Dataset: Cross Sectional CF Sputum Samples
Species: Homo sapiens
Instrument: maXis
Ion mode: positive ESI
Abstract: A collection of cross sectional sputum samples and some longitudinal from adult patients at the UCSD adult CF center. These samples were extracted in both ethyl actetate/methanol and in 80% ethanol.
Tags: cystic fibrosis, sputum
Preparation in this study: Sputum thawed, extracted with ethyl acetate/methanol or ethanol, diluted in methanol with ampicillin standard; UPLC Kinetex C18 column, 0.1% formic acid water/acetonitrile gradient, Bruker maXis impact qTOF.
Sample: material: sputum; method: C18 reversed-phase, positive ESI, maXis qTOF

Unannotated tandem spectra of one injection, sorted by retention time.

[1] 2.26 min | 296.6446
222.037 (13), 209.126 (14), 209.014 (13), 181.114 (13), 171.055 (15), 166.059 (20), 157.063 (13), 148.085 (15), 147.084 (14), 140.078 (13), 140.043 (15), 139.059 (15), 138.072 (13), 136.045 (21), 129.041 (14), 121.070 (13), 120.048 (100), 103.023 (15), 100.035 (16), 86.059 (14), 84.008 (14), 83.016 (13)

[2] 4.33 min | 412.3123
412.310 (100), 397.302 (4), 354.179 (5), 352.374 (4), 352.340 (6), 348.025 (5), 341.962 (5), 316.216 (7), 267.019 (5), 257.014 (4), 233.085 (4), 225.143 (6), 222.831 (6), 209.057 (5), 182.075 (6), 148.097 (5), 135.060 (5), 129.073 (4), 121.068 (4), 121.036 (5), 99.063 (6), 98.054 (7)

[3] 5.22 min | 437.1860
437.187 (100), 427.688 (10), 306.117 (8), 303.108 (38), 300.249 (7), 294.271 (8), 286.231 (13), 285.230 (8), 227.863 (8), 180.000 (7), 174.003 (8), 169.019 (9), 160.864 (10), 148.899 (8), 144.990 (8), 138.024 (7), 136.095 (11), 136.039 (8), 124.988 (9), 119.064 (8), 115.105 (7), 73.086 (8)

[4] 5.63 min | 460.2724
420.239 (12), 419.243 (12), 418.235 (27), 417.229 (100), 399.205 (11), 338.277 (15), 337.261 (11), 290.271 (11), 248.161 (12), 234.922 (12), 230.117 (14), 194.980 (11), 190.949 (12), 180.146 (11), 176.969 (53), 175.083 (16), 174.019 (16), 163.976 (13), 145.972 (18), 129.071 (12), 121.077 (16), 120.932 (34)

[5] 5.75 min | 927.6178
923.012 (6), 544.335 (8), 531.356 (3), 530.347 (13), 504.334 (3), 468.302 (3), 467.314 (7), 466.421 (3), 466.319 (12), 465.308 (32), 464.306 (100), 461.288 (4), 448.296 (3), 446.303 (12), 357.065 (3), 317.664 (4), 310.294 (8), 293.291 (4), 292.282 (8), 290.786 (3), 198.029 (5), 104.072 (4)

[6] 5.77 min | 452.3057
452.302 (9), 434.292 (6), 378.272 (6), 299.298 (11), 298.296 (23), 282.309 (8), 281.286 (35), 280.341 (8), 280.284 (100), 259.061 (3), 233.064 (4), 199.089 (3), 163.080 (3), 161.103 (3), 151.125 (3), 135.988 (3), 128.836 (4), 123.988 (5), 110.041 (4), 91.027 (4), 86.870 (3), 84.996 (4)

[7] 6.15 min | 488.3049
488.307 (16), 486.380 (19), 446.269 (35), 445.263 (100), 427.237 (18), 414.273 (14), 366.296 (15), 365.284 (17), 338.331 (34), 320.368 (17), 320.320 (79), 292.279 (16), 238.980 (18), 237.988 (15), 226.241 (21), 223.030 (16), 194.980 (20), 176.967 (39), 145.967 (25), 121.077 (17), 120.935 (15), 101.026 (16)

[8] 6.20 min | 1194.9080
808.567 (3), 793.584 (3), 792.564 (3), 727.549 (6), 727.259 (3), 726.550 (5), 725.553 (10), 724.383 (3), 706.584 (4), 706.116 (3), 705.577 (16), 704.574 (52), 703.572 (100), 685.570 (4), 532.466 (3), 532.365 (6), 492.332 (4), 339.209 (3), 184.090 (6), 184.050 (48), 96.007 (3), 65.046 (3)

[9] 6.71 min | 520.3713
520.374 (23), 502.351 (8), 454.511 (5), 447.366 (6), 446.322 (8), 367.363 (9), 366.362 (37), 350.347 (6), 349.356 (33), 348.351 (100), 327.861 (5), 270.304 (7), 198.033 (6), 184.052 (8), 173.004 (5), 154.987 (7), 151.084 (5), 120.016 (7), 118.048 (6), 109.028 (6), 99.085 (6), 95.047 (7)

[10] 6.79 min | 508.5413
508.540 (100), 505.389 (4), 461.086 (4), 438.452 (4), 436.037 (4), 380.751 (4), 327.342 (4), 324.353 (4), 301.124 (4), 285.278 (4), 284.277 (11), 282.300 (5), 256.283 (6), 231.098 (4), 208.095 (4), 207.075 (5), 178.216 (5), 145.119 (4), 145.073 (5), 144.076 (4), 127.045 (5), 93.035 (4)

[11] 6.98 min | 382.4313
382.431 (100), 367.304 (5), 362.398 (6), 294.299 (5), 282.129 (7), 242.266 (8), 215.237 (5), 214.234 (7), 175.133 (5), 162.176 (7), 158.167 (12), 142.093 (5), 135.087 (6), 129.017 (5), 97.065 (5), 95.049 (6), 93.036 (5), 92.886 (5), 85.078 (5), 85.063 (5), 83.047 (5), 53.017 (5)

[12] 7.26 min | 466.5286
466.526 (100), 464.510 (3), 464.458 (5), 422.120 (3), 410.430 (4), 359.052 (3), 327.275 (3), 324.260 (3), 272.282 (4), 270.296 (4), 260.144 (3), 257.276 (4), 243.281 (3), 242.220 (5), 240.186 (3), 228.218 (4), 227.048 (3), 214.231 (3), 153.102 (3), 139.155 (5), 94.030 (4), 88.037 (4)
